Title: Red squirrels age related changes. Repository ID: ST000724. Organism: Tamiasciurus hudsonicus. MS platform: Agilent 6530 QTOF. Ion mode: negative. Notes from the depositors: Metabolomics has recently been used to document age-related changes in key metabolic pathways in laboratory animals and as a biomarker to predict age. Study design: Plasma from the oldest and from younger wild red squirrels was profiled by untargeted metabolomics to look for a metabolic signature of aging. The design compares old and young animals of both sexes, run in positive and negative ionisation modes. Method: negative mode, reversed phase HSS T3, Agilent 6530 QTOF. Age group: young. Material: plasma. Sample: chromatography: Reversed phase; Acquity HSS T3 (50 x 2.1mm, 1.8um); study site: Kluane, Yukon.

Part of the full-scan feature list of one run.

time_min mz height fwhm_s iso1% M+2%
17.43 177.165 2.4e3 5 - -
17.43 366.174 1.8e3 3 - -
17.45 231.159 1.9e3 5 20 -
17.46 309.170 9.7e3 5 22 -
17.46 644.307 4.7e3 5 38 14
17.48 311.998 2.7e3 5 - -
17.49 245.092 7.5e3 5 14 34
17.49 397.255 4.9e3 3 22 -
17.49 375.275 4.8e3 4 21 -
17.49 270.056 3.0e3 5 - -
17.49 323.108 2.8e3 5 - -
17.49 317.092 2.3e3 6 - -
17.49 429.206 1.8e3 7 - -
17.50 223.110 3.8e3 5 - -
17.50 413.217 3.0e3 5 37 -
17.50 141.128 3.0e3 6 12 -
17.50 313.995 1.6e3 6 - -
17.51 431.211 2.1e3 32 - -
17.52 653.288 2.1e3 7 36 -
17.53 285.206 1.6e3 8 30 -
17.54 391.233 5.3e3 5 21 -
17.54 337.238 2.5e3 4 24 -
17.56 333.207 4.7e3 5 30 -
17.56 415.233 4.0e3 5 29 -
17.56 676.335 2.1e3 14 51 -
17.58 239.165 2.9e3 10 - -
17.58 361.166 2.5e3 5 24 -
17.58 329.154 2.2e3 4 22 -
17.58 351.139 1.6e3 5 - -
17.60 388.271 4.5e3 5 27 -
17.61 671.293 1.9e3 10 42 -
17.63 355.210 3.3e3 6 25 -
17.63 323.198 2.5e3 5 18 52
17.66 469.227 9.7e3 17 30 -
17.66 415.215 4.2e3 4 29 -
17.66 541.334 2.0e3 6 - -
17.68 463.235 4.5e3 5 32 -
17.68 163.897 1.8e3 99 - -
17.69 511.258 1.0e4 6 32 -
17.69 263.072 4.6e3 6 19 -
17.70 498.289 3.6e3 14 38 13
17.70 349.201 2.7e3 7 33 -
17.71 397.173 2.4e3 20 - -
17.71 233.862 1.6e3 21 - -
17.71 217.865 1.9e3 26 - -
17.72 513.270 2.8e3 8 - -
17.72 240.161 1.6e3 6 - -
17.72 119.908 1.6e3 77 - -
17.73 495.260 9.0e3 5 - -
17.73 215.869 2.3e3 21 - -
17.73 134.865 1.6e3 28 - -
17.73 209.833 1.6e3 22 - -
17.75 315.183 1.9e3 5 - -
17.75 269.839 1.6e3 29 - -
17.76 332.129 3.1e3 5 35 -
17.76 309.172 3.7e3 5 23 -
17.79 491.230 2.8e3 4 - -
17.81 331.192 2.8e3 5 - -
17.81 219.847 1.8e3 27 - -
17.82 351.218 5.4e3 5 22 11
17.83 293.176 6.1e3 5 23 -
17.83 242.947 1.6e3 20 - -
17.84 335.222 7.9e3 5 25 -
17.84 514.284 4.2e3 9 38 -
17.84 265.144 3.6e3 5 16 -
17.86 559.288 2.4e3 5 - -
17.86 493.246 2.2e3 6 49 -
17.86 654.359 1.7e3 5 - -
17.86 333.207 3.5e3 6 24 -
17.88 653.353 5.5e3 5 40 14
17.88 590.318 2.8e3 5 27 -
17.91 495.260 7.6e3 5 39 20
17.91 329.233 5.7e3 9 - -
17.91 306.078 2.4e3 5 24 -
17.91 102.956 1.9e3 29 - -
17.91 194.080 1.7e3 6 - -
17.91 415.230 2.5e3 6 17 -
17.93 559.220 1.8e3 5 - -
17.94 511.261 5.8e3 6 35 -
17.96 233.121 4.1e3 5 14 -
17.96 342.211 3.8e3 5 37 -
17.97 627.374 4.5e3 5 32 15
17.97 349.203 3.1e3 7 23 -
18.00 403.301 2.1e3 5 - -
18.03 541.336 1.1e4 5 33 -
18.03 982.990 2.7e3 3 - -
18.03 531.310 2.5e3 5 32 42
18.03 134.892 2.2e3 84 - -
18.05 513.272 5.6e3 6 33 -
18.06 350.104 2.4e3 5 32 -
18.06 361.202 1.7e3 6 31 -
18.07 341.197 2.5e3 5 - -
18.10 564.338 4.1e3 6 - -
18.10 525.344 2.3e3 5 38 -
18.11 673.307 5.5e3 8 37 10
18.11 525.340 2.0e3 5 44 -
18.12 327.217 7.3e3 5 20 -
18.12 259.190 2.6e3 5 - -
18.13 243.160 9.0e3 5 17 -
18.13 349.201 2.8e3 6 - -
18.14 575.317 3.2e3 5 33 -
18.15 257.175 4.4e3 5 20 -
18.16 497.275 2.5e3 7 - -
18.17 417.228 1.7e3 6 - -
18.19 329.233 6.9e3 8 20 -
18.19 205.839 4.0e3 76 - -
18.19 496.272 3.2e3 10 - -
18.21 233.121 4.6e3 6 14 -
18.21 201.149 4.5e3 5 14 -
18.21 511.288 3.3e3 12 44 -
18.21 495.261 1.9e3 8 - -
18.23 635.341 2.0e3 5 39 -
18.24 539.273 1.7e3 6 - -
18.25 134.890 2.3e3 4 - -
18.26 285.126 6.0e3 18 - -
18.26 491.231 1.9e3 7 30 -
18.28 493.246 3.4e3 7 36 -
18.29 493.243 3.6e3 6 33 -
18.29 281.136 2.0e3 6 - -
18.30 333.206 6.1e3 7 21 -
18.30 175.022 1.7e3 20 - -
18.31 419.233 2.8e3 5 - -
18.31 539.269 2.2e3 18 - -
18.31 255.160 2.0e3 5 - -
18.31 499.291 2.5e3 11 - -
18.34 253.180 4.1e3 5 18 -
18.35 498.289 7.6e3 10 - -
18.35 637.359 3.4e3 5 37 13
18.35 511.261 2.1e3 6 - -
18.36 207.836 3.6e3 74 - -
18.36 329.232 3.3e3 5 - -
18.36 671.293 3.1e3 16 - -
18.36 531.309 2.3e3 5 33 43
18.36 416.247 1.8e3 4 - -
18.36 541.337 6.5e3 4 33 10
18.36 651.339 3.8e3 8 36 -
18.37 371.242 1.8e3 5 - -
18.37 652.341 1.7e3 6 - -
18.38 325.202 6.6e3 5 21 -
18.38 311.222 2.7e3 11 - -
18.38 134.890 2.2e3 4 - -
18.39 509.271 1.6e3 8 39 -
18.41 134.864 1.8e3 12 - -
18.41 660.168 3.0e3 6 51 17
18.42 285.205 2.2e3 5 - -
18.43 471.242 2.7e3 20 - -
18.43 375.186 2.2e3 23 - -
18.44 712.297 3.6e3 38 - -
18.46 628.313 3.9e3 6 36 11
18.46 233.861 1.9e3 75 - -
18.48 267.160 2.0e3 4 - -
18.49 345.192 2.5e3 5 - -
18.50 477.250 1.0e4 6 31 10
18.51 361.189 6.0e3 8 21 -
18.51 287.612 2.4e3 97 - -
18.51 289.122 1.8e3 33 - -
18.52 497.275 1.9e3 6 - -
18.53 955.972 9.4e3 3 19 33
18.53 213.151 1.9e3 4 - -
18.54 491.227 6.9e3 6 29 15
18.55 402.286 8.8e3 6 28 5
18.55 333.205 5.5e3 5 23 -
18.55 561.237 2.4e3 5 35 -
18.55 336.175 2.2e3 6 - -
18.55 368.188 1.8e3 5 - -
18.56 300.200 8.9e3 5 23 9
18.56 179.180 2.7e3 4 19 -
18.56 336.177 2.7e3 5 - -
18.57 644.242 2.9e3 11 51 -
18.58 572.243 7.0e3 11 31 45
18.58 162.839 3.9e3 26 - -
18.58 459.202 3.1e3 4 - -
18.58 982.990 2.3e3 11 28 -
18.58 614.211 1.6e3 11 49 -
18.59 160.842 3.8e3 63 - -
18.60 229.181 2.2e3 5 20 -
18.60 219.847 2.0e3 69 - -
18.60 640.230 1.9e3 12 - -
18.60 267.113 1.7e3 9 - -
18.61 650.261 4.2e3 11 - -
18.61 333.200 5.0e3 5 - -
18.61 265.852 1.8e3 50 - -
18.61 221.843 1.7e3 42 - -
18.62 257.819 2.9e3 57 - -
18.62 471.243 1.6e3 24 - -
18.63 255.822 3.0e3 58 - -
18.64 331.247 2.2e3 3 23 -
18.65 215.869 2.5e3 71 - -
18.65 201.889 1.7e3 70 - -
18.66 651.337 4.4e3 4 - -
18.66 303.217 2.6e3 5 25 -
18.67 712.298 1.9e3 12 - -
18.70 313.238 5.0e3 5 24 -
18.70 253.180 2.2e3 8 - -
18.71 564.238 2.3e3 5 - -
18.71 496.239 3.2e3 5 - -
18.71 565.285 1.7e3 5 - -
18.72 493.246 1.8e3 7 - -
18.73 311.222 4.0e3 12 31 -
18.73 419.229 2.5e3 5 28 -
18.73 343.224 1.7e3 3 - -
18.74 365.227 2.5e3 4 - -
18.75 475.286 1.0e4 5 31 -
18.75 345.193 4.3e3 8 21 -
18.75 531.307 1.9e3 5 44 40
18.76 541.338 5.3e3 5 38 -
18.76 401.192 1.8e3 7 - -
18.76 569.280 1.8e3 13 39 27
18.76 628.310 1.7e3 7 47 -
18.76 468.276 5.1e3 8 - -
18.76 504.253 3.5e3 9 35 39
18.76 469.272 2.1e3 5 - -
18.76 665.390 1.6e3 4 45 -
18.77 695.290 2.9e3 10 46 -
18.77 221.946 2.7e3 353 - -
18.78 269.175 1.9e3 5 - -
18.78 448.214 1.6e3 5 - -
18.81 491.300 6.8e3 6 32 -
18.81 513.274 2.5e3 6 - -
18.81 495.260 1.9e3 10 30 -
18.82 289.122 1.7e3 17 - -
18.85 343.248 4.6e3 8 22 -
18.86 327.217 5.1e3 6 24 -
18.86 351.218 3.6e3 6 23 -
18.86 476.288 2.8e3 4 - -
18.86 493.311 1.8e3 4 - -
18.88 269.839 1.6e3 48 - -
18.89 248.960 1.7e3 27 - -
18.90 333.205 3.8e3 6 25 -
18.90 627.375 2.7e3 5 - -
18.91 379.213 2.1e3 4 25 -
18.91 163.897 2.3e3 77 - -
18.91 635.343 1.8e3 8 - -
18.92 217.865 1.6e3 75 - -
18.93 503.286 3.2e3 5 37 -
18.93 501.273 2.1e3 5 23 -
18.94 213.150 5.0e3 5 - -
18.94 290.119 2.7e3 5 - -
18.96 331.248 3.6e3 5 22 -
18.97 646.342 2.2e3 6 50 -
18.99 211.170 8.5e3 6 18 -
18.99 659.328 2.3e3 7 40 17
18.99 626.298 2.1e3 5 - -
18.99 323.149 1.9e3 6 - -
19.01 266.103 2.5e3 5 - -
19.02 475.285 7.0e3 5 32 -
19.02 201.149 2.0e3 6 - -
19.03 435.239 2.6e3 5 36 17
19.03 362.178 1.8e3 4 - -
19.04 311.222 3.7e3 6 24 -
19.04 417.228 3.2e3 5 36 -
19.04 639.372 2.7e3 5 43 15
19.05 403.306 2.7e3 5 28 -
19.06 387.231 2.1e3 3 - -
19.06 627.285 3.2e3 3 46 -
19.06 419.240 2.9e3 5 - -
19.06 609.342 2.4e3 3 - -
19.07 531.310 9.7e3 5 31 37
19.09 413.218 2.5e3 5 30 -
19.09 326.214 1.6e3 5 - -
19.10 331.248 4.9e3 5 23 -
19.11 229.181 1.6e3 4 - -
19.11 439.195 1.9e3 4 - -
19.13 477.250 2.7e3 7 33 -
19.13 400.205 1.8e3 7 - -
19.14 628.312 4.5e3 4 33 11
19.15 174.956 6.8e3 565 - -
19.15 495.262 2.1e3 7 42 -
19.15 447.332 2.1e3 4 28 -
19.16 509.274 2.0e3 6 26 -
19.18 119.908 1.8e3 79 - -
19.18 248.962 1.7e3 5 - -
19.18 242.948 1.6e3 33 - -
19.19 395.208 2.6e3 7 34 -
19.19 102.956 2.0e3 81 - -
19.20 452.301 1.8e3 5 - -
19.21 387.286 4.7e3 5 21 -
19.21 610.267 2.8e3 5 47 19
19.21 289.122 2.0e3 19 - -
19.24 657.312 6.1e3 7 33 -
19.24 479.265 1.8e3 6 39 -
19.25 180.973 2.7e3 434 - -
19.25 493.246 2.3e3 6 40 -
19.26 164.926 2.0e3 84 - -
19.26 351.217 1.9e3 4 - -
19.28 407.185 1.8e3 5 - -
19.29 439.195 4.0e3 5 31 -
19.29 239.068 3.0e3 6 20 -
19.29 651.340 1.9e3 6 - -
19.29 429.171 1.7e3 5 - -
19.31 134.865 1.9e3 28 - -
19.31 489.340 4.7e3 5 27 -
19.32 315.200 2.2e3 5 - -
19.32 527.284 1.9e3 4 - -
19.33 331.248 3.9e3 4 28 -
19.33 242.945 2.0e3 7 - -
19.34 335.221 2.3e3 6 20 -
19.34 527.290 1.6e3 6 - -
19.35 257.176 8.7e3 5 20 -
19.35 445.244 2.5e3 6 38 -
19.37 471.243 9.9e3 22 - -
19.37 552.277 1.9e3 3 - -
19.39 484.289 8.4e3 5 27 9
19.39 452.278 7.9e3 5 33 37
19.39 474.260 4.8e3 6 30 38
19.39 541.167 2.5e3 6 53 82
19.40 433.245 2.4e3 6 31 -
19.40 516.228 2.4e3 6 43 23
19.40 477.250 1.6e3 7 - -
19.41 472.246 3.2e3 19 - -
19.41 505.193 2.8e3 7 51 37
19.42 399.202 9.7e3 9 26 -
19.43 437.218 7.1e3 5 26 -
19.43 241.180 2.4e3 5 18 -
19.44 175.024 1.9e3 4 - -
19.45 551.322 7.8e3 4 32 10
19.45 541.294 2.9e3 5 42 51
19.45 632.402 1.8e3 4 41 -
19.46 315.197 9.5e3 5 23 -
19.46 383.187 2.2e3 5 29 -
19.46 409.164 9.3e3 6 27 -
19.46 477.152 2.5e3 5 27 -
19.46 512.047 1.6e3 4 38 -
19.48 333.207 1.2e4 5 22 8
19.48 215.165 3.7e3 5 15 -
19.48 523.326 1.8e3 4 34 -
19.48 341.199 1.7e3 6 - -
19.50 628.311 3.8e3 6 38 -
19.50 430.281 1.8e3 8 - -
19.51 376.206 3.0e3 7 35 -
19.53 314.660 2.4e3 5 - -
19.53 463.210 1.7e3 11 - -
19.54 652.310 2.6e3 5 - -
19.55 708.302 2.5e3 4 43 18
19.55 625.356 1.6e3 7 - -
19.56 556.325 8.8e3 4 28 7
19.56 546.296 1.6e3 6 - -
19.57 313.238 6.6e3 9 - -
19.58 335.222 6.9e3 5 28 -
19.58 407.279 2.0e3 3 22 -
19.59 654.326 1.6e3 5 44 -
19.60 637.359 5.7e3 5 38 15
19.60 297.207 3.6e3 4 20 15
19.62 301.201 3.1e3 5 19 -
19.62 498.289 2.6e3 14 39 15
19.64 480.278 1.6e3 13 - -
19.65 509.274 1.9e3 8 37 -
19.66 611.370 1.7e3 5 - -
19.67 401.200 2.7e3 20 - -
19.67 657.313 2.6e3 9 41 -
19.67 479.194 1.8e3 6 - -
19.68 333.207 9.5e3 5 22 -
19.68 995.661 2.8e3 4 71 68
19.70 287.222 2.3e3 6 21 -
19.71 583.313 3.5e3 5 30 -
19.72 395.207 1.6e3 8 - -
19.73 505.302 5.8e3 5 29 -
19.73 359.209 3.5e3 6 23 11
19.73 317.213 2.7e3 4 28 -
19.73 435.274 1.7e3 6 - -
19.74 626.312 3.0e3 5 36 16
19.76 365.231 1.6e3 8 37 -
19.77 173.926 1.7e3 85 - -
19.77 248.961 1.7e3 34 - -
19.77 513.297 1.6e3 5 - -
19.78 523.327 4.3e3 5 33 -
19.78 244.198 1.7e3 4 - -
19.79 243.196 8.9e3 5 15 -
19.79 637.358 2.4e3 6 54 -
19.79 315.201 2.0e3 5 - -
19.80 443.194 2.2e3 9 - -
19.81 479.192 3.0e3 6 29 -
19.81 443.189 2.1e3 4 - -
19.82 175.023 4.1e3 18 - -
19.83 497.278 3.5e3 6 - -
19.85 307.152 1.8e3 4 - -
19.86 237.150 6.9e3 5 17 -
19.86 233.154 4.4e3 5 20 -
19.86 395.209 3.2e3 6 23 -
19.86 305.139 1.6e3 4 - -
19.87 417.322 9.2e3 5 25 -
19.87 313.238 7.4e3 11 22 -
19.87 626.309 3.0e3 4 35 -
19.87 371.207 2.4e3 6 28 -
19.89 281.176 1.7e3 8 21 -
19.91 639.375 3.7e3 6 43 -
19.91 498.255 1.7e3 3 43 -
19.92 527.288 2.1e3 3 39 22
19.93 419.246 2.2e3 7 - -
19.94 267.196 4.2e3 5 20 -
19.95 302.038 1.7e3 4 - -
19.96 621.364 7.8e3 4 35 14
19.96 483.243 4.6e3 11 35 -
19.96 941.512 2.9e3 5 59 21
19.96 251.129 2.1e3 6 - -
19.96 312.068 1.6e3 6 - -
19.97 359.208 5.7e3 5 20 -
19.97 183.139 3.6e3 5 15 -
19.97 229.180 3.5e3 5 - -
19.97 277.180 9.4e3 4 20 -
